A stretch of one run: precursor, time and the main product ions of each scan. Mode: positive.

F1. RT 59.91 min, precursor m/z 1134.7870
strong (>30%): 971.719 972.721 1134.774
medium (5-30%): 970.722
weak (<5%): 113.078 347.101 359.331 390.711 527.160 559.629 688.201 766.234 809.673 973.723

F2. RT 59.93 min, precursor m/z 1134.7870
strong (>30%): 630.674 971.836 972.846 1116.835
medium (5-30%): 612.617 648.658 792.709 810.851 954.819 970.848 973.850 1117.877
weak (<5%): 808.801

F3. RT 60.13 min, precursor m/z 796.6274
strong (>30%): 183.982 655.618 737.547
medium (5-30%): 613.622
weak (<5%): 184.978 369.368 527.417 656.219 752.671 778.757

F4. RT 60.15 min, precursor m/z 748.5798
strong (>30%): 184.035 607.709
medium (5-30%): 605.728 606.818
weak (<5%): 184.965 364.325 624.722

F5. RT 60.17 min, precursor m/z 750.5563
strong (>30%): 184.074
medium (5-30%): 185.077 186.078
weak (<5%): 125.000 146.982 387.290

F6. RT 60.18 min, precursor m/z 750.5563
strong (>30%): 184.038 364.319 390.359 609.687 626.683
medium (5-30%): 185.048 186.055 387.367 392.381 607.689 608.705 625.795 707.684 732.675

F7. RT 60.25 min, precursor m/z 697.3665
strong (>30%): 323.332 679.814 680.451
medium (5-30%): 305.378 311.360 340.013 566.719 573.648 599.643 678.859
weak (<5%): 551.735 585.745 638.675 641.669

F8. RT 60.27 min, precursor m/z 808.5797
strong (>30%): 749.656
medium (5-30%): 184.008 625.643 748.860
weak (<5%): 624.708 628.774 646.815 667.773 748.166 750.321 765.593

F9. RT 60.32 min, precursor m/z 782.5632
strong (>30%): 723.671
medium (5-30%): 184.058 599.663 641.752 722.838
weak (<5%): 390.361 391.385 392.409 393.400 577.727 598.793 602.744 620.830 640.821

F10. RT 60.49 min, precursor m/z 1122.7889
strong (>30%): 618.679 1104.880
medium (5-30%): 636.721 780.789 942.831 960.837
weak (<5%): 264.276 600.635 619.624 794.645 798.828 828.962 959.833 1105.830

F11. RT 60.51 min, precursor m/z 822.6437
strong (>30%): 183.994 681.659 763.611
medium (5-30%): 639.631
weak (<5%): 184.954 186.048 759.344

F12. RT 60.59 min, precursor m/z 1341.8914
strong (>30%): 957.891 1120.917 1324.011
medium (5-30%): 282.156 632.867 633.747 652.495 829.980 959.007 976.244 1120.276 1179.772 1191.880 1295.400

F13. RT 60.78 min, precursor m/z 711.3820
strong (>30%): 337.326 339.995 694.228
medium (5-30%): 319.304 564.632 565.624 586.608
weak (<5%): 223.214 237.159 335.798 563.665 587.591 666.617 692.610

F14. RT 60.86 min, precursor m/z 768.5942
strong (>30%): 184.074 563.541 709.516 768.589
medium (5-30%): 146.982 164.009 585.524 605.551 627.533
weak (<5%): 97.101 120.966 341.306 710.518 725.510

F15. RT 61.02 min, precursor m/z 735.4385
strong (>30%): 183.992 362.403 379.437 380.412 719.514
medium (5-30%): 184.994 322.026 323.021 361.362 589.686 611.634 612.665 718.838
weak (<5%): 717.809

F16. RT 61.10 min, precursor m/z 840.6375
strong (>30%): 183.964 655.636
medium (5-30%): 184.976 185.934 781.597 782.598 793.685
weak (<5%): 556.462 633.737 657.322 742.711 763.704 780.633 822.772

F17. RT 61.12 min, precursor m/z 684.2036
strong (>30%): 149.045 221.085 225.044 341.018 355.071 359.029 429.089
medium (5-30%): 223.064 239.096 281.052 285.010 299.062 400.986 475.004

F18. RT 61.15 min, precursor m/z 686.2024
strong (>30%): 149.045 221.085 341.018 342.019 343.016 355.071 356.071 357.068 359.029 360.030 361.027 429.089 430.090 431.088

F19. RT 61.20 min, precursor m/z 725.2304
strong (>30%): 146.982 184.074 185.077 186.078 542.489
medium (5-30%): 162.996 201.049 220.120 272.760 301.763 361.275 579.531 601.517 666.484

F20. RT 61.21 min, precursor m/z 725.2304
strong (>30%): 364.239 600.710 601.609 666.499
medium (5-30%): 184.118 361.259 362.344 365.357 579.674 627.703 681.647 706.747 707.618
weak (<5%): 185.037

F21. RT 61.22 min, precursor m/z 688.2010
strong (>30%): 149.045 221.085 223.081 225.044 342.018 343.016 344.016 345.015 357.068 359.033 360.030 361.027 362.027 363.025

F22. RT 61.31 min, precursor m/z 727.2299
strong (>30%): 602.686 683.622 684.629
medium (5-30%): 419.455 563.737 580.652 586.620 603.578 628.702 667.606 668.647 669.802 708.874 709.798

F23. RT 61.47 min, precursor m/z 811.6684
strong (>30%): 184.002 751.610 752.604
medium (5-30%): 627.647 628.654 793.720
weak (<5%): 605.603

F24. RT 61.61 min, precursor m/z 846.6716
strong (>30%): 661.694 787.748 788.711
medium (5-30%): 183.967 705.660 723.657 786.711 803.663
weak (<5%): 399.347 464.382 660.785 663.611 828.834 829.767

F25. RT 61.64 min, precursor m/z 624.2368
strong (>30%): 149.045 221.085 225.043 239.095 295.104
medium (5-30%): 147.066 167.056 207.033 281.052 299.062 313.115 355.071 369.123
weak (<5%): 209.012

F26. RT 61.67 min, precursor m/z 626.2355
strong (>30%): 149.045 221.085 223.081 225.043 239.095
medium (5-30%): 222.085 226.044 227.040 241.092 281.052 295.104 297.101 299.062 301.059

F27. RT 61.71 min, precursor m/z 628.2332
strong (>30%): 297.130 341.373 371.181 611.146
medium (5-30%): 221.093 222.088 223.091 269.249 295.126 296.103 299.119 342.378 372.185 373.229

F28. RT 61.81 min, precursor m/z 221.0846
strong (>30%): 83.110 91.066 108.070 125.118 149.119 163.141 178.905 204.785 206.115 207.143
medium (5-30%): 85.082 136.117 180.066 193.106

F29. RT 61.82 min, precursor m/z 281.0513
strong (>30%): 263.266
medium (5-30%): 123.095 153.020 179.211 206.178 207.130 221.155 235.067 239.147 245.223 253.222 264.314 267.115
weak (<5%): 265.146

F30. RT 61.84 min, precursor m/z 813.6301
strong (>30%): 184.010 753.628
medium (5-30%): 184.957 628.691 629.721 752.657 754.631 794.791 795.766
weak (<5%): 185.964 207.979 627.789 630.624 672.714

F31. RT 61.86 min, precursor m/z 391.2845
strong (>30%): 148.943 279.141
medium (5-30%): 71.035 113.020 166.949 261.001
weak (<5%): 373.438

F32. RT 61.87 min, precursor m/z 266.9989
strong (>30%): 224.979
medium (5-30%): 223.979

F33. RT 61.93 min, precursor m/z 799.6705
strong (>30%): 184.035
medium (5-30%): 658.720 781.773
weak (<5%): 185.025 186.012 504.486 656.868 657.723 739.658 740.685 755.718

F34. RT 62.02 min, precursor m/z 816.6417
strong (>30%): 184.013
medium (5-30%): 185.017 186.077 757.608
weak (<5%): 504.514 505.576 551.610 552.459 631.702 633.694 675.696 773.657 798.868 799.908

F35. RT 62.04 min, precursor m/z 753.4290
strong (>30%): 392.337 393.321 628.621 629.648 709.586 710.599
medium (5-30%): 361.340 362.306 364.383 414.392 612.624 627.686 734.739 735.644

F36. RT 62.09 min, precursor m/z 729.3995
strong (>30%): 342.001 351.385 352.362 711.677 712.470
medium (5-30%): 184.186 343.128 354.687 390.341 598.348 612.860 645.772 669.612 685.628

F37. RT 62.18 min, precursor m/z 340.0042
strong (>30%): 247.287 265.228 276.009 322.320
medium (5-30%): 95.023 109.077 121.103 134.954 248.286 262.957 266.269 280.296 321.218 323.283

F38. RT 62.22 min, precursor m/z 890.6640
strong (>30%): 184.015
medium (5-30%): 504.509 506.524 605.655 606.482 808.743 830.575
weak (<5%): 507.552 603.828 626.491 705.823 759.816 831.595 872.957

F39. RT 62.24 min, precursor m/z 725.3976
strong (>30%): 351.437 708.410
medium (5-30%): 333.356 340.072
weak (<5%): 237.272 263.305 601.772 706.207 707.191

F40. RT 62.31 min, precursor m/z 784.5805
strong (>30%): 725.598
medium (5-30%): 183.977 601.595 643.710 724.684
weak (<5%): 483.507 511.535 579.659 600.646 642.776 723.823 726.546 749.702 766.747

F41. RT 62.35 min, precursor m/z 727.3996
strong (>30%): 351.420 353.432 710.313
medium (5-30%): 340.126 341.042 342.178 453.382 454.505 602.821 603.734 667.631 668.759 709.239
weak (<5%): 552.651

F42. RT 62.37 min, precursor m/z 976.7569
strong (>30%): 634.742 958.857
medium (5-30%): 632.817 633.793 652.867
weak (<5%): 650.608 651.848 670.525 791.753 792.795 796.981 814.909 917.744 960.024

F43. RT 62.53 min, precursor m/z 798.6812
strong (>30%): 183.985 657.703 780.823
medium (5-30%): 185.000 618.700 656.696 738.668 739.628 755.694
weak (<5%): 185.970 591.757 615.713 636.657 754.682

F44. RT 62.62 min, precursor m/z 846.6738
strong (>30%): 661.677 787.635
medium (5-30%): 183.945 786.869 788.714 803.570 828.836
weak (<5%): 464.381 578.558 660.796 663.618 704.686 705.721 723.630

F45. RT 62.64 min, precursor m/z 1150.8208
strong (>30%): 478.447 764.106 812.815 853.998 1042.041 1133.008
medium (5-30%): 544.393 546.216 617.851 770.573 896.995 975.188 1055.353 1085.527

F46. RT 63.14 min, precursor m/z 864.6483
strong (>30%): 184.009
medium (5-30%): 681.759 723.803 747.835 782.685 804.643 805.702
weak (<5%): 580.538 679.701 733.777 777.429 806.797 811.859 846.922

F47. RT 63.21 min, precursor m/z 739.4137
strong (>30%): 347.373 365.390 722.270
medium (5-30%): 340.011 364.717 721.081
weak (<5%): 251.200 378.337 608.830 614.726 679.554 680.724 695.474 720.109

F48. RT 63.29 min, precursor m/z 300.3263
strong (>30%): 282.303 283.170
medium (5-30%): 240.266 241.129 255.255 258.134
weak (<5%): 144.010 153.095 184.106 189.024 244.242 257.130 284.349 285.191

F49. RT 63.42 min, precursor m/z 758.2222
strong (>30%): 149.045 184.074 221.085 281.052 299.063 341.019 355.071 359.029 415.038
medium (5-30%): 225.044 239.096 285.010 344.977 429.090

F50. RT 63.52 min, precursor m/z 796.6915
strong (>30%): 184.074 264.269 265.272
medium (5-30%): 252.270 253.273 266.275 282.280 283.283 615.629 617.644 633.639 796.699
weak (<5%): 616.635 618.648

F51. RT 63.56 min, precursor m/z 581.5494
strong (>30%): 313.306 563.683
medium (5-30%): 239.228 240.242 257.241 267.266 268.303 562.938
weak (<5%): 123.055 137.043 249.312 296.351 297.342 339.362

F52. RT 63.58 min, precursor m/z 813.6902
strong (>30%): 183.988 795.760
medium (5-30%): 633.750
weak (<5%): 632.806 651.022 651.805 753.662 796.608

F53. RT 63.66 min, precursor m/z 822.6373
strong (>30%): 184.025 763.705
medium (5-30%): 641.804 642.788 681.694 762.695
weak (<5%): 184.844 264.287 265.264 554.441 639.727 659.886 660.847 779.765

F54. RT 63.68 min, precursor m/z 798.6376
strong (>30%): 184.012
medium (5-30%): 264.278 265.270 424.508 615.767 616.751 617.790 657.720 738.721 739.681 781.318
weak (<5%): 185.030 618.741 635.821

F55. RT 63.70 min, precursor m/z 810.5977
strong (>30%): 750.885 751.687
medium (5-30%): 184.058 627.708
weak (<5%): 392.383 421.454 605.715 626.794 669.782 752.290

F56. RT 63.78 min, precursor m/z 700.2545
strong (>30%): 149.045 221.085 223.081 225.043 239.095
medium (5-30%): 222.085 226.043 227.039 281.051 283.049 295.103 297.101 299.062 301.059

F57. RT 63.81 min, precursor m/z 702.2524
strong (>30%): 149.045 151.042 221.085 222.085 223.081 225.043 226.044 227.040 239.095 241.092 283.048 301.059
medium (5-30%): 281.051 297.101

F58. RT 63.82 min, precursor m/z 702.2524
strong (>30%): 221.097 223.086 295.137 296.108 297.109 371.190 372.186 373.199 684.685 685.329
medium (5-30%): 222.092 298.149 369.236 370.208

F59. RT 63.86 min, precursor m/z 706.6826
strong (>30%): 183.982 580.440 630.654 648.648
medium (5-30%): 565.644 579.503 646.501 688.200 688.861 689.679 706.686
weak (<5%): 184.909 375.188 409.484

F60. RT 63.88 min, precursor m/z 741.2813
strong (>30%): 370.458 371.400 681.450 682.593 723.705
medium (5-30%): 440.400 467.363 555.564 557.641 600.720 683.823 697.644 722.781 731.769

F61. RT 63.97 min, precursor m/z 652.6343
strong (>30%): 634.715
medium (5-30%): 635.516
weak (<5%): 589.577 592.615 594.774 616.717 622.689

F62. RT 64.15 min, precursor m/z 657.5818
strong (>30%): 262.254 264.269 265.272
medium (5-30%): 250.254 252.269 263.257 280.264 281.268 282.280 283.283 313.253 638.625 639.629
weak (<5%): 253.273

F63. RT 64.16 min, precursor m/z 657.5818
strong (>30%): 639.767
medium (5-30%): 262.278 263.274 264.287 265.284 387.348 389.366 627.770 638.831
weak (<5%): 282.307 295.239 313.292 622.834 640.645

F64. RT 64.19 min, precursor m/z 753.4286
strong (>30%): 361.397 379.416 736.282
medium (5-30%): 340.043
weak (<5%): 265.257 734.549

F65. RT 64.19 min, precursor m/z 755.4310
strong (>30%): 361.377 379.397 380.403 738.427
medium (5-30%): 340.028 341.084 342.058 363.416 737.129
weak (<5%): 151.031 235.181 279.248 696.645 735.957

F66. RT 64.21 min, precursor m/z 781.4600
strong (>30%): 389.409 392.321 393.331 420.347 721.589 722.571 737.640 738.661
medium (5-30%): 184.037 390.342 413.508 640.721 762.683 763.713

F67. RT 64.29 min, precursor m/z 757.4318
strong (>30%): 381.443 697.618 698.585 739.945
medium (5-30%): 184.061 342.035 380.464 382.467 640.835 738.718 740.604
weak (<5%): 552.567 699.506 713.772

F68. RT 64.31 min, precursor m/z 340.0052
strong (>30%): 130.992 276.043 340.006
medium (5-30%): 91.009 105.024 121.019 196.984 218.986 230.021
weak (<5%): 104.016 118.992 124.023 248.012 263.012

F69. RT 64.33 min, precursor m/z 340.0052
strong (>30%): 265.293 276.124
medium (5-30%): 103.977 130.962 135.042 196.893 254.175 263.100 276.840 280.227 281.223 304.327 323.315 325.162

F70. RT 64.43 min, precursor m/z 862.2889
strong (>30%): 146.982 184.074 237.080 678.617 679.549 802.612
medium (5-30%): 483.942 657.581 679.641 803.523 803.637
weak (<5%): 207.999 311.099 677.541

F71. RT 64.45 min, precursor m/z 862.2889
strong (>30%): 802.707 803.708
medium (5-30%): 237.090 678.758 679.695
weak (<5%): 184.128 484.125 505.533 721.736 775.797 810.863 830.867 843.917 844.833

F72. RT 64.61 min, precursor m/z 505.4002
strong (>30%): 487.438
medium (5-30%): 108.996 123.081 151.165 342.183 349.373 379.369 393.466 421.428 445.402 447.470 459.543 488.500 497.089

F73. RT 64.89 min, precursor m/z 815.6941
strong (>30%): 184.008
medium (5-30%): 184.998 797.719
weak (<5%): 185.996 674.682

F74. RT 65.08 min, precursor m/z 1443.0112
strong (>30%): 723.569 843.834 849.861 854.654 867.625 873.381 894.777 897.689 1058.046 1131.951 1272.301 1418.993 1425.018 1427.892

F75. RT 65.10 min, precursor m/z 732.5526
strong (>30%): 183.996
medium (5-30%): 392.409 591.649 714.865
weak (<5%): 184.859 364.364 393.369 394.445 420.373 496.655 672.690 713.896 715.761

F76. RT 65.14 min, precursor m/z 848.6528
strong (>30%): 183.989 668.772 789.696
medium (5-30%): 264.252 292.294 663.775 670.818 686.843 707.719 788.866 839.492
weak (<5%): 552.455 805.633 831.729

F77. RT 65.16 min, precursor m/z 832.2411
strong (>30%): 149.045 221.085 281.051 299.062 355.071
medium (5-30%): 184.074 225.043 239.095 285.010 341.018 344.977 359.029 400.985 415.037

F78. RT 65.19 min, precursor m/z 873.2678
strong (>30%): 184.007 813.721 814.798
medium (5-30%): 490.528 492.518 599.659 687.800 688.766 810.783 812.946 854.876 855.934
weak (<5%): 491.505 506.479

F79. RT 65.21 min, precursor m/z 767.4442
strong (>30%): 375.446 393.414
medium (5-30%): 340.040 626.715 707.609 749.894 750.526
weak (<5%): 184.037 277.327 625.604 642.763 669.719 708.649 749.084

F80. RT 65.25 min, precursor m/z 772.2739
strong (>30%): 149.045 184.074 221.085 225.044 239.095 281.052 299.062
medium (5-30%): 147.066 167.056 207.033 295.104 355.071 369.123
weak (<5%): 313.115

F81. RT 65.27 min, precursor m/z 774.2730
strong (>30%): 184.074 221.085 225.043
medium (5-30%): 149.045 185.077 222.085 223.081 226.044 227.039 239.095 281.052 295.104 299.062 301.059

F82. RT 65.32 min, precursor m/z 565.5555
strong (>30%): 253.207 291.251 297.255 309.276
medium (5-30%): 126.992 141.028 155.068 169.078 183.095 197.107 239.149 536.637 537.653 547.575

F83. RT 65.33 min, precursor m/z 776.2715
strong (>30%): 184.074
medium (5-30%): 149.045 151.042 185.077 221.085 222.085 223.081 225.044 226.043 227.040 239.095 241.092 301.060 652.602

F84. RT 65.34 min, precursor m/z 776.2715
strong (>30%): 184.036 221.073 297.111 371.184 652.727 759.170
medium (5-30%): 222.045 223.095 295.135 296.114 369.152 370.180 372.164 373.207

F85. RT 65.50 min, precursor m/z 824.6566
strong (>30%): 184.015 765.700 781.703
medium (5-30%): 264.301 641.731 643.809 644.849 661.683 683.809
weak (<5%): 642.930 662.823 701.838 764.930 806.897

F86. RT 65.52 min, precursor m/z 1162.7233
strong (>30%): 339.346 559.270 890.588 1002.868 1087.233 1102.868 1126.883 1144.924
medium (5-30%): 556.528 580.482 676.803 738.209 989.024 1130.040

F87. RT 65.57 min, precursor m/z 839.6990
strong (>30%): 184.013 780.701 821.774
medium (5-30%): 762.697 779.762 792.571
weak (<5%): 185.010 654.633 754.572 781.826 810.104 820.857 822.639 833.118

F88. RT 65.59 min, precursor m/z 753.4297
strong (>30%): 361.341 379.380 392.308 393.315 628.761 629.783 735.767
medium (5-30%): 340.035 694.680 696.702 697.697 734.986 736.584 743.867

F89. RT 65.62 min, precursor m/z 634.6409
strong (>30%): 264.269 265.272 266.276
medium (5-30%): 252.269 253.273 282.280 283.283 284.286 616.633 634.643
weak (<5%): 254.276 268.301 369.393 370.396

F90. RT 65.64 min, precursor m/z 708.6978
strong (>30%): 632.724 650.700 663.489
medium (5-30%): 184.057 409.376 411.416 603.584 651.544 652.634 690.776 691.796
weak (<5%): 407.389 563.662 673.753

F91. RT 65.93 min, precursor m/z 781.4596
strong (>30%): 389.428 407.498
medium (5-30%): 340.042 406.853 764.409
weak (<5%): 291.342 305.338 319.391 390.086 424.517 763.254

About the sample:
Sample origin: Homo sapiens
MS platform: LTQ Orbitrap Velos
Study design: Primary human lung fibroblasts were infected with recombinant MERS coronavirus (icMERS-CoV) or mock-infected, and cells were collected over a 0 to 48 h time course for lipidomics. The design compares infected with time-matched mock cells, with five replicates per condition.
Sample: material: primary lung fibroblasts; treatment: icMERS-CoV infection; time: 24 h; method: lipidomics LC-MS/MS, positive mode, HSS T3, LTQ Orbitrap Velos
Title: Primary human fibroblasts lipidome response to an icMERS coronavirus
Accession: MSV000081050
